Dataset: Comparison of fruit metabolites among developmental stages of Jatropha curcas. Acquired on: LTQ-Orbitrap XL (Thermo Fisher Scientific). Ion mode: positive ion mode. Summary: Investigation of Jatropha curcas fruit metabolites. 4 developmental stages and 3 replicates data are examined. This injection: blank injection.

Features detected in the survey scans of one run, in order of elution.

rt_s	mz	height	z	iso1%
2565	167.034	4.4e4	-	-
2565	428.373	3.8e4	1	35
2565	235.169	2.4e4	-	-
2565	380.231	2.1e4	-	-
2565	523.243	2.0e4	-	-
2565	449.266	2.0e4	-	-
2565	496.340	1.7e4	-	-
2565	810.384	1.6e4	-	-
2567	502.314	3.4e4	-	-
2567	426.467	3.1e4	-	-
2567	280.129	3.0e4	-	-
2569	507.269	6.2e4	-	-
2569	267.159	4.2e4	-	-
2569	289.141	2.1e4	-	-
2569	1052.556	1.8e4	2	113
2571	333.204	4.8e4	-	-
2571	328.248	3.1e4	-	-
2571	752.552	2.4e4	-	-
2571	777.564	1.6e4	-	-
2573	343.258	3.3e4	-	-
2573	468.280	2.5e4	-	-
2573	349.178	2.4e4	-	-
2573	307.990	1.7e4	-	-
2573	690.516	1.6e4	-	-
2575	325.237	3.0e4	-	-
2575	347.219	2.5e4	-	-
2575	324.243	2.2e4	-	-
2575	1253.532	1.7e4	-	-
2575	508.273	1.6e4	-	-
2578	730.466	5.0e4	1	40
2578	317.269	1.7e4	-	-
2580	197.096	4.7e4	-	-
2582	236.222	7.1e4	-	-
2586	235.189	2.2e4	-	-
2587	315.196	2.0e4	-	-
2589	332.331	6.6e4	1	22
2597	789.407	6.4e4	1	47
2597	197.190	3.4e4	-	-
2597	281.123	2.8e4	-	-
2597	715.528	2.7e4	-	-
2597	553.930	1.7e4	-	-
2599	1104.706	2.0e4	-	-
2599	307.227	1.8e4	-	-
2600	595.418	1.9e4	-	-
2600	763.532	1.9e4	-	-
2602	270.315	3.1e4	-	-
2602	541.949	2.4e4	-	-
2602	759.524	1.7e4	-	-
2602	309.988	1.6e4	-	-
2604	372.347	6.0e4	1	28
2604	743.486	5.5e4	-	-
2604	378.045	3.5e4	-	-
2604	757.508	2.5e4	-	-
2604	743.529	2.2e4	-	-
2604	378.303	2.1e4	-	-
2604	805.382	2.1e4	-	-
2608	760.513	6.2e4	-	-
2608	235.169	3.0e4	-	-
2608	235.192	2.1e4	-	-
2610	235.175	6.1e4	-	-
2610	635.258	5.5e4	1	31
2610	378.046	2.4e4	-	-
2611	821.406	4.2e4	-	-
2611	630.302	1.9e4	-	-
2613	329.048	3.6e4	-	-
2613	744.490	2.7e4	-	-
2613	553.218	2.4e4	-	-
2613	341.243	2.2e4	-	-
2615	286.238	2.3e4	-	-
2616	280.129	2.8e4	-	-
2616	376.049	1.7e4	-	-
2618	466.374	6.1e4	1	30
2618	784.575	4.1e4	-	-
2620	409.274	4.9e4	-	-
2620	556.941	2.6e4	-	-
2620	387.292	1.9e4	-	-
2622	343.230	1.6e4	-	-
2624	471.329	3.1e4	-	-
2625	112.087	6.0e4	-	-
2625	424.451	5.0e4	1	23
2625	375.256	4.4e4	-	-
2625	580.538	2.7e4	-	-
2625	425.270	2.4e4	-	-
2625	769.579	2.4e4	-	-
2625	140.068	1.9e4	-	-
2625	645.041	1.7e4	-	-
2627	783.420	7.2e4	1	42
2627	222.149	5.5e4	-	-
2627	805.402	3.7e4	-	-
2627	689.512	3.5e4	-	-
2627	301.256	2.0e4	-	-
2627	144.982	1.7e4	-	-
2629	363.232	3.2e4	-	-
2629	333.263	2.8e4	-	-
2629	371.261	2.7e4	-	-
2629	365.105	2.6e4	-	-
2629	835.410	2.2e4	-	-
2631	454.293	6.4e4	1	27
2631	327.265	1.9e4	-	-
2631	376.029	1.7e4	-	-
2634	411.254	2.2e4	-	-
2634	280.263	1.7e4	-	-
2636	235.175	4.6e4	-	-
2640	426.467	3.2e4	-	-
2642	413.233	3.2e4	-	-
2644	378.024	1.6e4	-	-
2645	407.255	2.0e4	-	-
2645	172.153	1.6e4	-	-
2649	238.216	3.6e4	-	-
2649	1203.715	2.0e4	-	-
2651	371.298	2.8e4	-	-
2651	344.105	1.8e4	-	-
2653	314.269	7.4e4	1	28
2653	335.198	3.2e4	-	-
2653	341.243	1.6e4	-	-
2654	253.216	7.3e4	1	20
2654	298.246	4.6e4	-	-
2654	235.188	3.9e4	-	-
2656	299.034	2.0e4	-	-
2656	755.471	2.0e4	-	-
2656	198.927	1.8e4	-	-
2658	730.465	3.5e4	1	37
2659	213.221	1.6e4	-	-
2661	235.175	6.8e4	-	-
2661	424.451	4.4e4	1	29
2661	376.029	2.1e4	-	-
2661	625.504	1.8e4	-	-
2663	813.620	5.5e4	-	-
2663	746.460	2.4e4	-	-
2663	824.557	2.3e4	-	-
2665	571.472	3.3e4	-	-
2665	309.261	2.2e4	-	-
2667	328.284	2.2e4	-	-
2668	376.047	1.7e4	-	-
2670	219.174	2.2e4	-	-
2670	327.280	2.1e4	-	-
2672	358.980	3.2e4	-	-
2672	655.031	2.5e4	-	-
2674	765.468	2.7e4	-	-
2674	445.340	2.0e4	-	-
2676	300.243	6.5e4	-	-
2676	235.190	2.3e4	-	-
2676	657.028	2.0e4	-	-
2677	520.340	6.3e4	1	31
2677	267.172	5.0e4	-	-
2677	399.395	3.5e4	1	28
2677	1395.879	2.0e4	-	-
2679	327.261	2.5e4	-	-
2679	478.322	1.7e4	-	-
2679	822.409	1.7e4	-	-
2681	271.227	3.8e4	-	-
2683	761.516	4.1e4	-	-
2683	211.169	2.4e4	-	-
2683	572.475	1.6e4	-	-
2685	758.560	4.5e4	-	-
2685	317.251	2.6e4	-	-
2685	127.075	1.9e4	-	-
2685	307.990	1.9e4	-	-
2690	821.908	3.5e4	-	-
2690	584.297	2.8e4	-	-
2690	773.413	2.5e4	-	-
2692	327.381	1.7e4	-	-
2694	235.175	5.7e4	-	-
2694	127.075	3.2e4	-	-
2694	376.049	1.9e4	-	-
2694	810.378	1.8e4	-	-
2694	814.622	1.8e4	-	-
2694	301.237	1.8e4	-	-
2694	713.512	1.7e4	-	-
2694	296.258	1.6e4	-	-
2694	376.026	1.6e4	-	-
2695	235.174	5.9e4	-	-
2695	426.467	3.6e4	1	34
2695	327.264	3.4e4	-	-
2697	326.378	7.2e4	-	-
2697	623.308	1.7e4	-	-
2699	896.600	2.1e4	-	-
2701	241.216	4.1e4	-	-
2703	265.216	1.8e4	-	-
2703	767.484	1.7e4	-	-
2704	440.446	4.5e4	-	-
2704	353.209	4.0e4	-	-
2706	251.201	2.0e4	-	-
2706	325.292	1.8e4	-	-
2708	789.611	3.7e4	-	-
2708	541.949	2.3e4	-	-
2708	556.942	2.1e4	-	-
2710	343.258	2.2e4	-	-
2711	329.278	5.6e4	-	-
2711	794.591	2.4e4	-	-
2711	283.227	1.6e4	-	-
2715	235.169	4.1e4	-	-
2715	378.044	3.9e4	-	-
2715	211.206	3.8e4	-	-
2715	454.462	2.1e4	-	-
2717	282.251	5.8e4	-	-
2717	337.214	2.2e4	-	-
2717	1361.764	1.8e4	-	-
2717	415.699	1.7e4	-	-
2719	335.219	4.6e4	-	-
2721	473.252	2.4e4	-	-
2721	296.258	2.3e4	-	-
2722	425.164	1.8e4	-	-
2724	534.937	4.4e4	-	-
2726	524.416	3.6e4	1	27
2726	1361.264	2.2e4	-	-
2726	1081.222	2.1e4	-	-
2726	369.282	2.0e4	-	-
2728	337.235	6.7e4	-	-
2728	235.176	6.1e4	-	-
2728	808.583	5.7e4	-	-
2728	378.045	3.7e4	-	-
2728	418.289	2.1e4	-	-
2728	327.254	2.0e4	-	-
2728	378.024	1.7e4	-	-
2728	458.282	1.6e4	-	-
2730	424.451	4.1e4	-	-
2730	312.362	3.6e4	-	-
2730	782.435	2.1e4	-	-
2731	327.264	4.4e4	-	-
2731	309.261	2.2e4	-	-
2737	768.575	4.9e4	-	-
2737	471.236	2.5e4	-	-
2737	402.394	2.1e4	-	-
2737	318.240	2.0e4	-	-
2737	321.206	1.7e4	-	-
2737	644.708	1.6e4	-	-
2739	746.460	1.8e4	-	-
2739	338.238	1.6e4	-	-
2741	327.262	3.3e4	-	-
2744	339.235	1.9e4	-	-
2746	314.342	5.6e4	1	24
2746	327.261	2.7e4	-	-
2748	480.157	2.7e4	-	-
2748	235.191	2.1e4	-	-
2750	760.586	2.9e4	-	-
2750	635.525	2.3e4	-	-
2750	317.209	2.1e4	-	-
2750	229.216	1.8e4	-	-
2752	211.206	3.5e4	-	-
2752	809.587	3.1e4	-	-
2755	297.083	4.0e4	-	-
2757	535.605	2.6e4	-	-
2757	1203.715	2.6e4	-	-
2757	376.029	1.9e4	-	-
2759	286.238	1.7e4	-	-
2761	1081.222	1.9e4	-	-
2761	577.155	1.7e4	-	-
2762	338.267	3.4e4	-	-
2764	1394.876	2.4e4	-	-
2764	542.442	2.2e4	-	-
2764	822.409	2.1e4	-	-
2764	381.222	2.0e4	-	-
2764	198.925	1.6e4	-	-
2766	651.520	6.0e4	1	44
2766	365.136	2.6e4	-	-
2766	343.154	1.7e4	-	-
2766	371.334	1.6e4	-	-
2768	398.221	4.0e4	-	-
2770	345.263	3.4e4	-	-
2770	738.492	3.1e4	-	-
2770	235.170	2.3e4	-	-
2770	406.329	2.2e4	-	-
2770	742.474	1.7e4	-	-
2771	384.262	5.2e4	-	-
2771	667.515	4.8e4	1	33
2771	725.518	2.6e4	1	37
2771	727.534	2.1e4	-	-
2771	968.840	2.1e4	-	-
2771	1203.213	2.0e4	-	-
2771	864.579	1.8e4	-	-
2771	360.293	1.6e4	-	-
2771	383.245	1.6e4	-	-
2773	235.175	5.3e4	-	-
2773	370.368	1.9e4	-	-
2773	669.531	1.8e4	-	-
2773	423.272	1.7e4	-	-
2773	743.529	1.7e4	-	-
2775	741.514	2.7e4	1	55
2775	235.193	2.1e4	-	-
2777	259.190	3.5e4	-	-
2777	384.347	2.6e4	-	-
2779	313.256	5.7e4	-	-
2779	967.839	2.3e4	-	-
2779	372.347	1.6e4	-	-
2782	773.531	2.4e4	-	-
2782	1204.217	1.7e4	-	-
2784	253.086	5.7e4	1	17
2786	327.263	3.7e4	-	-
2790	749.414	2.9e4	1	32
2790	307.990	2.3e4	-	-
2790	356.353	2.2e4	-	-
2790	469.233	1.6e4	-	-
2791	520.340	6.4e4	1	37
2793	365.248	7.3e4	1	27
2793	1081.220	2.0e4	-	-
2795	378.046	3.3e4	-	-
2797	235.176	4.6e4	-	-
2797	330.264	3.7e4	-	-
2797	329.251	3.6e4	-	-
2797	447.251	2.8e4	-	-
2797	235.189	2.7e4	-	-
2797	331.284	2.6e4	-	-
2797	456.266	2.2e4	-	-
2797	198.928	1.8e4	-	-
2797	197.190	1.8e4	-	-
2798	354.410	4.3e4	1	23
2800	313.238	6.0e4	-	-
2800	295.227	5.1e4	-	-
2800	351.193	4.9e4	-	-
2800	235.175	4.8e4	-	-
2800	766.441	2.3e4	1	42
2806	459.356	6.2e4	1	26
2806	437.374	5.8e4	1	30
2806	415.270	5.0e4	-	-
2808	393.227	2.3e4	-	-
2808	464.322	1.7e4	-	-
2811	450.307	6.1e4	-	-
2811	326.259	5.4e4	-	-
2811	415.209	4.1e4	1	27
2811	378.044	3.5e4	-	-
2811	464.277	2.3e4	-	-
2811	541.949	2.1e4	-	-
2811	376.046	2.0e4	-	-
2811	378.026	1.8e4	-	-
2813	680.523	4.8e4	-	-
2813	376.029	1.9e4	-	-
2815	335.198	3.0e4	-	-
2817	321.240	5.9e4	1	20
2817	327.254	2.4e4	-	-
2817	235.169	2.2e4	-	-
2818	269.248	6.3e4	-	-
2820	347.289	1.7e4	-	-
2820	854.583	1.6e4	-	-
2824	213.639	1.8e4	-	-
2826	149.023	6.0e4	-	-
2827	118.086	3.8e4	-	-
2829	810.557	2.4e4	-	-
2829	309.986	2.2e4	-	-
2829	644.707	2.2e4	-	-
2829	1080.218	1.9e4	-	-
2833	309.988	1.8e4	-	-
2836	485.288	3.1e4	1	24
2836	535.604	1.7e4	-	-
2838	368.267	6.1e4	-	-
2838	327.265	5.0e4	-	-
2838	251.273	4.2e4	-	-
2838	272.258	4.1e4	-	-
2838	766.532	3.0e4	-	-
2838	609.301	1.9e4	-	-
2838	810.879	1.8e4	-	-
2838	188.734	1.7e4	-	-
2838	376.026	1.7e4	-	-
2840	413.266	5.9e4	1	24
2840	327.263	4.1e4	-	-
2840	384.241	1.8e4	-	-
2840	229.141	1.8e4	-	-
2840	273.242	1.6e4	-	-
2847	235.192	1.9e4	-	-
2849	235.192	2.0e4	-	-
2851	307.991	1.8e4	-	-
2852	609.339	3.3e4	-	-
2852	394.329	1.9e4	-	-
2852	228.232	1.7e4	-	-
2854	667.515	4.7e4	-	-
2854	722.505	2.9e4	1	40
2854	372.347	2.8e4	-	-
2854	725.519	2.3e4	-	-
2854	688.573	2.1e4	-	-
2854	541.949	1.9e4	-	-
2854	429.240	1.8e4	-	-
2854	604.384	1.8e4	-	-
2856	378.046	2.7e4	-	-
2860	678.480	3.1e4	-	-
2860	976.549	2.9e4	-	-
2860	645.042	1.8e4	-	-
2861	335.258	2.5e4	-	-
2863	1279.209	3.7e4	-	-
2863	380.042	2.9e4	-	-
2865	775.536	6.2e4	1	60
2865	975.545	5.3e4	-	-
2865	740.458	2.7e4	-	-
2865	225.222	2.7e4	-	-
2867	556.942	1.9e4	-	-
2869	937.589	2.4e4	1	77
2869	595.472	1.9e4	-	-
2869	324.243	1.8e4	-	-
2869	629.194	1.6e4	-	-
2869	198.933	1.6e4	-	-
2870	732.554	4.6e4	-	-
2870	758.574	1.6e4	-	-
2872	634.453	2.4e4	-	-
2874	961.578	3.5e4	-	-
2874	291.232	3.2e4	-	-
2874	1278.708	2.6e4	1	107
2874	1280.211	1.7e4	-	-
2874	446.254	1.6e4	-	-
2876	403.270	2.8e4	-	-
2878	590.427	2.3e4	-	-
2879	347.298	5.0e4	-	-
